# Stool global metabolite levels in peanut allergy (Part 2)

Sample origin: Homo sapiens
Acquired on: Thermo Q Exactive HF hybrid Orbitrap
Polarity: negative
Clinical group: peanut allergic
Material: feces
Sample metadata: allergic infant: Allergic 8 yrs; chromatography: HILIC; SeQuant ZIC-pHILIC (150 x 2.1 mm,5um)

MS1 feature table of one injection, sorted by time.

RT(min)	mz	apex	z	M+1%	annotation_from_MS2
3.61	147.0475	4.3e5	-	-
3.61	171.1021	4.1e5	-	-
3.61	233.6212	3.6e5	-	-
3.61	283.1545	3.4e5	-	-
3.61	234.6289	3.3e5	-	-
3.65	169.0987	5.7e5	3	30
3.67	112.9631	3.3e6	-	-
3.67	113.0068	2.8e6	-	-
3.67	172.0973	1.8e6	-	-
3.67	146.0240	7.7e5	-	-
3.67	227.0684	5.0e5	-	-
3.67	112.7001	4.2e5	-	-
3.67	113.2701	3.5e5	-	-
3.70	144.0447	2.3e6	1	6
3.70	255.0660	1.2e6	1	14
3.74	132.0446	8.0e5	-	-
3.79	131.0704	2.0e7	-	-
3.79	165.0550	9.2e6	1	5
3.82	187.0606	3.3e5	-	-
3.84	243.1147	2.4e6	-	-
3.84	121.0286	2.3e6	1	3
3.84	101.0778	7.1e5	-	-
3.84	101.0411	6.1e5	-	-
3.86	150.0012	2.3e6	1	5
3.86	132.0739	6.5e5	-	-
3.89	161.9861	3.4e5	-	-
3.91	253.0505	1.2e6	1	15
3.96	165.9785	2.3e6	1	6
3.96	101.0408	7.5e5	-	-
3.96	321.1455	4.7e5	-	-
3.98	101.0779	1.2e6	-	-
4.08	101.0785	1.3e6	-	-
4.13	115.0391	1.6e6	1	4
4.13	101.0413	1.6e6	-	-
4.13	101.0777	1.6e6	-	-
4.15	400.0045	8.5e5	-	-
4.15	109.0285	4.1e5	-	-
4.17	329.1029	7.6e5	-	-
4.17	154.0867	4.0e5	3	16
4.17	793.0182	3.7e5	-	-
4.19	459.9999	1.4e6	-	-
4.19	101.0419	8.1e5	-	-
4.19	432.9805	3.5e5	-	-
4.21	109.0286	4.5e5	-	-
4.23	101.0416	1.8e6	-	-
4.25	461.9968	4.3e5	-	-
4.27	101.0597	1.5e8	1	6
4.27	395.0075	3.3e7	1	10
4.27	135.0442	1.1e7	-	-
4.27	399.0015	8.8e6	-	-
4.27	91.0542	7.7e6	-	-
4.27	458.0030	1.4e6	-	-
4.29	400.9981	6.4e5	-	-
4.29	158.0816	5.1e5	-	-
4.32	101.0413	2.1e6	1	6
4.34	136.0477	5.1e5	-	-
4.38	229.0806	4.5e5	-	-
4.42	101.0779	1.9e6	-	-
4.42	215.1397	4.8e5	-	-
4.48	101.0785	1.4e6	-	-
4.48	285.1707	4.2e5	-	-
4.48	121.0286	3.4e5	-	-
4.50	190.0539	1.7e6	-	-
4.50	315.1238	8.4e5	-	-
4.54	121.0287	3.9e5	-	-
4.57	149.0270	3.6e6	1	4
4.57	101.0780	1.4e6	-	-
4.57	101.0422	5.8e5	-	-
4.65	101.0780	9.9e5	-	-
4.65	241.0827	5.2e5	-	-
4.67	114.9354	5.3e5	-	-
4.73	117.0547	9.7e6	-	-
4.73	187.0606	3.8e5	-	-
4.78	198.0403	5.2e5	-	-
4.88	87.0296	4.4e5	-	-
4.92	87.0291	1.3e6	-	-
4.92	125.0601	5.7e5	-	-
4.97	216.0333	1.6e7	1	5
4.99	125.0346	4.6e7	1	4
4.99	195.0657	4.1e5	-	-
5.02	119.0162	7.4e6	-	-
5.02	271.0822	4.5e5	-	-
5.04	243.6161	5.3e5	-	-
5.06	87.0586	2.5e6	-	-
5.06	125.0090	5.1e5	-	-
5.08	87.0292	2.9e6	-	-
5.08	129.0548	4.3e5	-	-
5.08	201.1238	3.9e5	-	-
5.10	87.0584	3.2e6	-	-
5.17	87.0586	4.1e6	-	-
5.17	87.0298	3.2e6	-	-
5.17	186.0223	4.4e5	-	-
5.19	89.0482	1.1e6	-	-
5.19	231.1346	5.6e5	-	-
5.19	117.0548	3.8e5	-	-
5.21	87.0292	4.2e6	1	5
5.21	129.0549	3.5e5	-	-
5.26	147.0656	1.9e6	1	5
5.30	87.0440	3.0e8	1	5
5.38	87.0293	3.9e6	-	-
5.38	184.0610	2.4e6	1	6
5.38	157.0612	3.9e5	-	-
5.40	87.0591	1.9e6	-	-
5.42	87.0587	3.0e6	-	-
5.42	165.0550	7.1e5	-	-
5.42	144.0659	3.8e5	-	-
5.51	122.0237	1.3e7	1	3
5.58	190.0505	8.1e6	1	7
5.58	238.0719	1.1e6	1	9
5.64	173.0451	1.3e6	1	5
5.64	204.0663	7.7e5	-	-
5.64	87.0590	3.4e5	-	-
5.71	255.0884	3.7e5	-	-
5.74	166.0173	4.8e6	1	2
5.74	274.0933	6.1e5	1	12
5.74	115.0756	3.3e5	-	-
5.76	110.9974	6.2e5	-	-
5.76	179.0344	3.9e5	1	7
5.76	126.9965	3.5e5	-	-
5.78	111.0400	8.7e5	1	5
5.81	159.0293	4.3e5	-	-
5.83	111.0190	7.0e7	1	4
5.83	195.0519	5.0e5	-	-
5.86	111.0402	8.2e5	1	5
5.88	143.0455	1.5e6	1	2
5.88	153.0187	1.1e6	1	5
5.90	111.0394	5.3e5	-	-
5.90	203.0557	4.6e5	-	-
5.92	103.0390	3.7e6	1	2
5.92	226.0718	3.4e5	1	12
5.97	165.0411	3.5e6	1	3
5.97	112.9847	1.0e6	-	-
5.97	114.5693	4.4e5	-	-
5.99	214.0175	6.9e5	1	8
6.02	114.0676	4.6e6	-	-
6.02	184.0611	2.0e6	-	-
6.04	229.1444	3.0e6	-	-
6.04	152.0348	6.7e5	1	7
6.04	186.0768	5.9e5	1	6
6.04	187.1083	4.2e5	-	-
6.07	131.0704	1.4e7	-	-
6.07	199.0608	2.7e6	1	5
6.07	188.0349	1.7e6	1	4
6.07	217.1191	7.6e5	-	-
6.07	201.0877	4.0e5	-	-
6.07	87.0077	3.8e5	-	-
6.09	211.0721	7.6e5	-	-
6.13	132.0740	4.8e5	-	-
6.15	113.0598	7.8e5	-	-
6.15	125.0349	6.7e5	-	-
6.18	185.0675	2.2e6	1	3
6.18	73.0395	6.7e5	-	-
6.20	73.0170	8.6e5	-	-
6.22	73.0396	9.9e5	-	-
6.24	227.1287	1.4e6	1	9
6.26	73.0399	1.1e6	1	4
6.26	73.0172	1.1e6	1	6
6.31	73.0171	1.6e6	1	4
6.33	218.1032	1.6e7	1	6
6.33	294.0443	4.5e5	1	16
6.33	221.0663	3.6e5	-	-
6.36	73.0284	9.9e7	1	4
6.39	73.0396	1.6e6	1	4
6.39	73.0175	1.5e6	1	4
6.41	205.0714	2.7e6	1	4
6.41	157.0864	1.9e6	1	5
6.44	73.0172	8.2e5	1	7
6.44	198.0768	4.0e5	1	10
6.44	283.1187	3.5e5	1	12
6.46	228.0335	3.1e6	1	5
6.46	73.0169	1.0e6	-	-
6.50	73.0397	8.0e5	-	-
6.55	191.0558	4.1e5	-	-
6.57	130.0501	1.9e6	-	-
6.57	82.9531	5.1e5	-	-
6.57	173.0451	4.6e5	1	6
6.59	181.0502	1.4e7	1	7
6.67	164.0573	1.4e6	-	-
6.67	187.1084	1.1e6	1	4
6.67	238.0720	5.2e5	1	8
6.73	187.0720	1.4e6	1	4
6.75	185.0451	3.6e6	1	4
6.75	188.0924	3.4e5	-	-
6.88	175.0607	9.4e5	1	4
6.88	243.0622	6.8e5	1	9
6.99	133.0498	1.2e6	1	3
7.01	139.0504	6.8e6	1	3
7.01	85.0284	3.6e6	1	2
7.01	97.0285	8.4e5	-	-
7.03	164.0710	2.8e7	1	10
7.03	160.0610	1.3e6	1	4
7.03	215.0558	5.9e5	1	12
7.06	299.1502	5.9e6	1	11
7.06	149.0706	2.0e6	-	-
7.06	174.0984	7.9e5	-	-
7.06	201.0765	3.3e5	1	9
7.09	163.0607	1.1e6	-	-
7.09	229.0716	1.1e6	-	-
7.14	121.0574	4.4e5	-	-
7.14	177.0763	3.5e5	-	-
7.17	172.0609	5.0e6	1	4
7.17	135.0303	3.4e6	1	2
7.17	284.1140	9.1e5	1	11
7.17	243.1237	8.0e5	1	7
7.19	191.0557	7.6e5	1	6
7.28	91.0390	7.3e6	1	2
7.28	165.0222	4.3e5	1	6
7.28	71.0128	3.7e5	-	-
7.28	251.0772	3.3e5	1	10
7.35	84.0080	5.3e5	-	-
7.39	100.9846	4.6e5	-	-
7.47	135.0113	8.1e5	-	-
7.50	151.0255	5.9e5	-	-
7.53	180.0521	3.8e6	-	-
7.55	181.0362	1.1e6	1	3
7.58	247.0682	4.6e5	-	-
7.58	140.0822	3.5e5	-	-
7.58	123.9879	3.3e5	-	-
7.60	184.0722	5.7e6	1	3
7.60	355.0995	1.7e6	1	10
7.60	198.0879	3.9e5	1	7
7.63	130.1133	7.0e5	1	6
7.66	130.0864	6.6e7	1	6
7.66	292.1040	7.2e6	1	6
7.66	245.1393	2.4e6	1	9
7.66	122.0651	1.6e6	-	-
7.66	137.1038	7.5e5	-	-
7.66	259.0822	3.7e5	-	-
7.66	228.0986	3.4e5	-	-
7.69	448.1208	8.8e5	1	17
7.69	130.0598	7.6e5	1	7
7.74	155.0090	3.0e7	1	4
7.74	128.0344	1.6e7	1	3
7.74	111.0189	8.2e6	1	2
7.74	161.0449	6.7e5	-	-
7.74	130.1125	4.6e5	-	-
7.74	331.1188	3.8e5	1	19
7.77	269.0416	4.3e6	1	7
7.77	135.0655	1.4e6	1	5
7.77	205.0715	9.7e5	1	10
7.77	205.9917	5.0e5	1	10
7.77	206.0979	4.6e5	-	-
7.79	362.0631	3.1e6	1	11
7.82	139.0504	1.5e7	1	3
7.82	205.9936	4.3e5	1	12
7.85	206.0455	5.8e7	1	11
7.85	329.1032	5.1e6	1	12
7.85	164.0471	4.8e6	2	15
7.85	201.1129	2.1e6	-	-
7.85	100.0519	1.4e6	-	-
7.85	162.0554	7.0e5	-	-
7.88	218.1030	4.4e5	1	13
7.88	159.0657	3.9e5	-	-
7.88	267.0736	3.3e5	-	-
8.01	202.0718	1.4e6	1	6
8.01	194.0580	5.2e5	2	34
8.01	199.0972	3.5e5	1	9
8.03	193.0713	7.5e5	1	8
8.03	130.1137	6.0e5	1	7
8.03	389.1242	5.8e5	1	19
8.03	130.0600	5.7e5	1	7
8.03	173.0926	5.3e5	1	8
8.06	137.1038	7.6e5	-	-
8.06	194.0819	6.6e5	1	9
8.09	144.0295	1.2e6	1	4
8.11	191.1073	3.1e6	1	8
8.11	235.0974	2.0e6	1	9
8.11	117.0441	1.8e6	-	-
8.11	130.0593	5.1e5	-	-
8.14	215.0558	1.6e6	1	8
8.14	190.0995	1.2e6	1	10
8.14	287.1250	7.7e5	1	9
8.17	146.0452	4.0e5	-	-
8.20	137.0348	2.3e6	1	3
8.20	235.0821	4.2e5	1	10
8.23	301.1659	4.0e7	1	16	C15H25O6-
8.23	150.0783	1.1e7	2	15
8.23	230.1032	6.0e5	1	8
8.23	149.0465	4.8e5	-	-
8.23	173.0814	3.6e5	-	-
8.25	148.0430	1.6e7	1	2
8.25	159.0769	1.4e6	1	6
8.28	154.0570	5.1e5	-	-
8.31	203.0822	5.3e6	1	7
8.36	185.0216	7.7e5	-	-
8.39	207.0507	2.8e6	1	4
8.44	158.0452	1.6e6	1	5
8.44	172.0069	5.2e5	-	-
8.47	241.1081	2.4e7	1	12	C12H17O5-
8.47	120.0494	6.3e6	-	-
8.47	181.0865	4.8e5	1	8
8.47	120.5511	4.7e5	-	-
8.47	149.0451	3.9e5	-	-
8.49	215.0228	2.8e6	1	3
8.49	187.0607	2.5e6	1	6
8.52	157.0247	1.9e6	1	3
8.52	157.0498	1.6e6	1	5
8.52	280.0285	1.1e6	1	12
8.54	179.0555	2.6e6	1	4
8.54	75.0076	1.0e6	-	-
8.57	151.0586	8.8e5	1	5
8.57	170.9963	7.6e5	-	-
8.57	150.9929	4.1e5	1	11
8.57	161.0449	4.1e5	-	-
8.60	151.0253	8.1e7	1	5
8.60	303.0596	1.7e6	1	8	C10H7N8O4-
8.62	215.0557	7.8e5	1	8
8.62	152.0226	6.8e5	1	7
8.62	173.0075	6.4e5	-	-
8.64	217.0714	4.9e5	1	10
8.67	187.0970	1.3e7	1	6
8.67	93.0440	5.4e6	-	-
8.67	221.0663	8.1e5	-	-
8.67	214.0829	6.5e5	-	-
8.67	224.0925	4.5e5	-	-
8.67	151.0598	3.8e5	-	-
8.75	243.0621	1.4e6	-	-
8.83	267.0624	1.2e6	1	7
8.85	193.0714	1.1e6	-	-
8.85	175.0719	9.6e5	1	4
8.85	197.0121	6.6e5	1	3
8.95	191.0557	8.7e5	-	-
8.95	253.0928	3.9e5	1	8
9.03	111.0191	3.5e5	-	-
9.05	128.0708	1.9e6	1	3
9.08	283.0782	5.0e5	1	8
9.11	116.0932	4.4e5	1	6
9.14	116.0707	3.9e7	1	5
9.14	122.0846	4.2e5	-	-
9.19	216.0875	8.0e6	1	6
9.19	222.0405	1.9e6	1	6
9.19	227.0229	1.9e6	1	4
9.19	215.1398	7.3e5	1	6
9.22	105.0183	1.6e6	-	-
9.22	290.0882	1.4e6	1	7
9.22	116.0477	3.9e5	-	-
9.30	215.0559	3.4e6	1	6
9.30	209.0664	8.7e5	1	6
9.30	246.0618	4.7e5	1	8
9.32	177.0399	4.7e6	1	4
9.35	284.1140	7.2e5	1	11
9.37	159.0655	9.3e6	1	5
9.43	114.0550	2.2e7	1	4
9.43	259.1300	1.8e6	1	8
9.43	144.1023	1.0e6	1	5
9.43	217.0714	3.5e5	1	9
9.48	143.0343	9.1e5	1	4
9.48	323.0983	6.1e5	1	14
9.51	251.0772	1.5e6	-	-
9.51	228.1238	4.6e5	1	12
9.51	244.0938	3.4e5	1	10
9.51	259.0936	3.4e5	1	10
9.54	243.1238	1.3e7	1	10	C12H19O5-
9.54	121.0572	4.8e6	1	1
9.54	151.0606	5.7e5	-	-
9.54	121.5590	3.9e5	-	-
9.56	180.0660	2.3e7	1	9	Tyrosine, C9H11NO3 [M-H]-
9.56	223.0722	1.4e6	1	7
9.56	190.0933	6.0e5	-	-
9.56	202.0482	5.9e5	1	8
9.62	175.0606	3.5e6	1	4
9.62	135.0291	4.3e5	-	-
9.64	254.0670	1.4e6	1	7
9.64	202.0717	1.3e6	1	5
9.64	245.1141	7.8e5	1	8
9.67	179.0556	2.0e6	-	-
9.67	86.0362	3.4e5	-	-
9.70	173.0813	1.5e6	1	5
9.73	335.0497	4.6e6	1	6	C10H7N8O6-
9.75	167.0204	3.3e7	1	5
9.78	177.0399	3.5e6	1	4
9.78	167.0592	3.6e5	-	-
9.81	174.0403	3.3e5	-	-
9.83	221.0452	7.3e5	1	9
9.89	185.0451	4.4e5	1	7
9.91	149.0448	2.1e6	1	3
9.91	165.0399	1.7e6	1	3
9.94	174.1130	1.1e6	1	5
9.94	191.0557	1.1e6	1	5
9.96	220.1189	3.0e6	1	6
9.96	158.1181	6.6e5	1	5
9.96	206.1031	3.5e5	1	7
10.02	164.0381	1.4e6	-	-
10.02	172.0610	9.3e5	1	5
10.02	160.0610	3.9e5	1	5
10.07	173.0927	3.4e5	1	4
10.18	138.0188	3.5e6	1	3
10.18	260.1140	4.6e5	1	10
10.18	244.0938	3.9e5	1	7
10.21	134.8938	1.4e6	1	5
10.24	96.9687	4.6e6	1	0
10.24	102.0550	1.9e6	1	2
10.26	202.0718	8.8e6	1	7
10.28	201.1242	4.1e5	1	9
10.31	327.0874	4.6e5	1	15
10.34	274.1048	2.2e6	1	6	C10H16N3O6-
10.38	246.0619	5.4e5	-	-
10.41	189.0765	5.6e5	1	4
10.43	245.1144	2.3e6	1	6	Val-Glu, C10H18N2O5 [M-H]-
10.47	174.0767	4.0e5	1	4
